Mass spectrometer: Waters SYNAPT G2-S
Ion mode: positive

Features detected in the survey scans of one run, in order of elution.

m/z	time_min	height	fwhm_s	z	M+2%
115.054	4.17	1.3e3	20	-	-
207.137	4.17	1.3e3	28	-	-
157.101	4.17	1.1e3	57	-	-
189.126	4.17	1.1e3	48	-	-
469.200	4.17	1.1e3	17	-	-
217.121	4.17	9.3e2	48	-	-
171.116	4.17	8.7e2	37	-	-
196.975	4.17	7.9e2	37	-	-
161.132	4.17	7.0e2	57	-	-
145.065	4.17	6.6e2	57	-	-
158.995	4.17	5.4e2	20	-	-
279.157	4.17	5.1e2	40	-	-
460.100	4.23	2.4e3	20	-	-
195.137	4.23	2.4e3	28	-	-
201.059	4.23	1.6e3	28	-	-
177.127	4.23	1.6e3	28	-	-
269.104	4.23	1.1e3	24	-	-
391.207	4.23	9.4e2	20	-	-
300.064	4.23	5.3e2	33	-	-
467.183	4.30	1.9e3	24	-	-
102.013	4.30	1.1e3	193	-	-
457.201	4.30	7.3e2	48	-	-
339.176	4.30	6.8e2	48	-	-
301.161	4.36	2.0e3	24	-	-
415.142	4.36	1.5e3	24	-	-
175.111	4.36	1.3e3	37	-	-
309.165	4.36	1.2e3	28	-	-
446.146	4.36	1.0e3	28	-	-
203.069	4.36	8.8e2	28	-	-
113.939	4.36	5.5e2	45	-	-
367.103	4.36	5.2e2	33	-	-
191.142	4.42	2.4e3	12	-	-
453.101	4.42	1.9e3	32	-	-
123.117	4.42	4.8e2	40	-	-
129.069	4.42	2.9e2	45	-	-
111.968	4.42	2.8e2	84	-	-
251.125	4.50	2.3e3	17	-	-
273.109	4.50	1.8e3	17	-	-
225.078	4.50	1.1e3	45	-	-
297.165	4.50	1.0e3	25	-	-
116.975	4.50	4.2e2	84	-	-
499.210	4.56	2.1e3	28	-	-
223.093	4.56	1.8e3	16	-	-
543.165	4.56	1.4e3	16	-	-
373.143	4.56	1.2e3	17	-	-
453.169	4.56	6.8e2	33	-	-
207.105	4.64	5.9e2	40	-	-
321.164	4.64	3.5e2	32	-	-
134.942	4.64	2.9e2	64	-	-
189.090	4.70	2.1e3	33	-	-
379.097	4.70	1.3e3	28	-	-
205.085	4.70	1.2e3	25	-	-
307.114	4.70	7.5e2	16	-	-
179.989	4.70	6.1e2	116	-	-
177.090	4.70	4.5e2	25	-	-
193.056	4.70	4.2e2	40	-	-
153.071	4.70	3.4e2	36	-	-
307.860	4.70	2.8e2	32	-	-
137.059	4.77	1.9e3	23	-	-
268.095	4.77	1.8e3	16	-	-
187.074	4.77	1.5e3	28	-	-
203.105	4.77	1.5e3	15	-	-
171.148	4.77	9.6e2	20	-	-
214.985	4.77	6.5e2	85	-	-
193.129	4.77	4.8e2	16	-	-
279.862	4.77	3.8e2	68	-	-
269.916	4.77	3.7e2	48	-	-
173.929	4.77	3.0e2	53	-	-
249.108	4.83	1.8e3	12	-	-
341.119	4.83	1.7e3	25	-	-
192.947	4.83	1.0e3	93	-	-
357.151	4.83	8.8e2	36	-	-
236.167	4.83	2.9e2	23	-	-
431.186	4.89	1.9e3	12	-	-
151.075	4.89	1.4e3	15	-	-
289.102	4.89	7.1e2	15	-	-
443.125	4.89	5.9e2	23	-	-
227.882	4.89	5.7e2	73	-	-
357.840	4.89	3.7e2	48	-	-
239.088	4.89	3.2e2	28	-	-
197.917	4.89	2.9e2	36	-	-
381.128	4.97	2.2e3	20	-	-
208.943	4.97	1.9e3	96	-	-
233.151	4.97	1.2e3	20	-	-
433.180	4.97	1.2e3	33	-	-
429.146	4.97	1.0e3	13	-	-
235.168	4.97	1.0e3	20	-	-
221.152	4.97	5.4e2	43	-	-
131.950	4.97	5.3e2	20	-	-
270.905	4.97	4.9e2	48	-	-
103.955	4.97	3.4e2	48	-	-
124.955	4.97	3.1e2	88	-	-
112.955	5.03	1.4e3	166	-	-
209.938	5.03	1.1e3	76	-	-
158.961	5.03	1.0e3	174	-	-
159.956	5.03	6.9e2	169	-	-
469.199	5.03	6.5e2	28	-	-
166.958	5.03	4.6e2	76	-	-
288.920	5.03	4.3e2	31	-	-
247.890	5.03	4.1e2	53	-	-
239.956	5.03	4.1e2	73	-	-
290.857	5.03	4.0e2	48	-	-
261.129	5.03	3.4e2	36	-	-
231.099	5.03	3.2e2	40	-	-
250.899	5.11	1.4e3	88	-	-
214.916	5.11	1.0e3	32	-	-
309.935	5.11	8.6e2	81	-	-
286.919	5.11	8.3e2	76	-	-
184.884	5.11	5.6e2	91	-	-
371.202	5.11	5.2e2	53	-	-
237.935	5.11	4.6e2	88	-	-
188.937	5.11	3.8e2	56	-	-
246.893	5.11	3.2e2	53	-	-
177.957	5.11	3.0e2	36	-	-
158.002	5.11	2.3e2	33	-	-
233.076	5.16	2.1e3	13	-	-
191.940	5.16	1.8e3	158	-	-
218.927	5.16	1.4e3	91	-	-
125.986	5.16	1.1e3	305	-	-
123.081	5.16	9.6e2	23	-	-
114.971	5.16	7.4e2	178	-	-
209.926	5.16	6.2e2	80	-	-
153.022	5.16	6.0e2	28	-	-
287.916	5.16	5.4e2	64	-	-
251.902	5.16	4.2e2	28	-	-
149.906	5.16	4.2e2	64	-	-
467.184	5.16	4.1e2	33	-	-
309.175	5.16	3.7e2	25	-	-
114.066	5.16	3.3e2	129	-	-
423.157	5.16	3.0e2	28	-	-
277.106	5.16	2.9e2	28	-	-
303.169	5.16	2.5e2	36	-	-
288.215	5.24	1.9e3	20	-	-
151.922	5.24	1.3e3	128	-	-
236.937	5.24	1.1e3	158	-	-
201.955	5.24	7.2e2	93	-	-
195.067	5.24	6.8e2	16	-	-
192.931	5.24	2.2e2	36	-	-
163.075	5.30	1.9e3	16	-	-
331.207	5.30	6.1e2	33	-	-
138.989	5.30	3.3e2	60	-	-
213.921	5.30	2.8e2	31	-	-
126.971	5.36	1.3e3	215	-	-
231.134	5.36	9.3e2	31	-	-
465.171	5.36	4.7e2	20	-	-
201.886	5.36	4.4e2	40	-	-
197.913	5.36	3.4e2	51	-	-
216.939	5.36	3.0e2	36	-	-
337.160	5.36	2.7e2	56	-	-
167.916	5.44	1.5e3	158	-	-
130.966	5.44	1.4e3	174	-	-
144.992	5.44	1.2e3	89	-	-
393.150	5.44	7.0e2	28	-	-
313.161	5.44	5.8e2	16	-	-
270.911	5.44	4.1e2	28	-	-
266.914	5.44	4.0e2	56	-	-
309.078	5.44	3.2e2	40	-	-
255.878	5.44	2.5e2	33	-	-
267.118	5.49	2.3e3	33	-	-
245.893	5.49	1.8e3	88	-	-
181.932	5.49	9.8e2	93	-	-
269.908	5.49	6.7e2	141	-	-
196.911	5.49	4.4e2	73	-	-
412.163	5.57	2.2e3	25	-	-
117.934	5.57	8.6e2	165	-	-
345.186	5.57	7.2e2	40	-	-
142.966	5.57	6.7e2	178	-	-
263.129	5.63	2.0e3	32	-	-
125.095	5.63	1.2e3	28	-	-
237.109	5.63	7.8e2	25	-	-
130.050	5.63	7.6e2	28	-	-
441.172	5.63	7.4e2	28	-	-
344.239	5.63	4.3e2	28	-	-
103.955	5.63	3.7e2	21	-	-
195.085	5.63	3.4e2	16	-	-
101.939	5.63	2.8e2	41	-	-
233.151	5.71	2.2e3	33	-	-
372.236	5.71	2.0e3	12	-	-
269.135	5.71	1.0e3	28	-	-
407.128	5.71	5.7e2	20	-	-
361.087	5.77	1.7e3	28	-	-
387.124	5.77	1.7e3	33	-	-
207.101	5.77	1.0e3	20	-	-
445.145	5.77	6.6e2	20	-	-
427.122	5.77	3.9e2	24	-	-
423.164	5.83	1.5e3	12	-	-
440.163	5.83	6.6e2	20	-	-
425.139	5.91	2.4e3	33	-	-
201.127	5.91	2.0e3	25	-	-
467.185	5.91	1.9e3	54	-	-
383.129	5.91	1.2e3	20	-	-
185.115	5.91	8.5e2	52	-	-
287.097	5.91	4.6e2	96	-	-
427.155	5.97	1.9e3	44	-	-
499.211	5.97	1.6e3	34	-	-
469.167	5.97	1.1e3	32	-	-
471.216	6.05	1.7e3	34	-	-
569.250	6.05	1.4e3	29	-	-
236.167	6.05	1.0e3	33	-	-
283.204	6.11	1.9e3	54	-	-
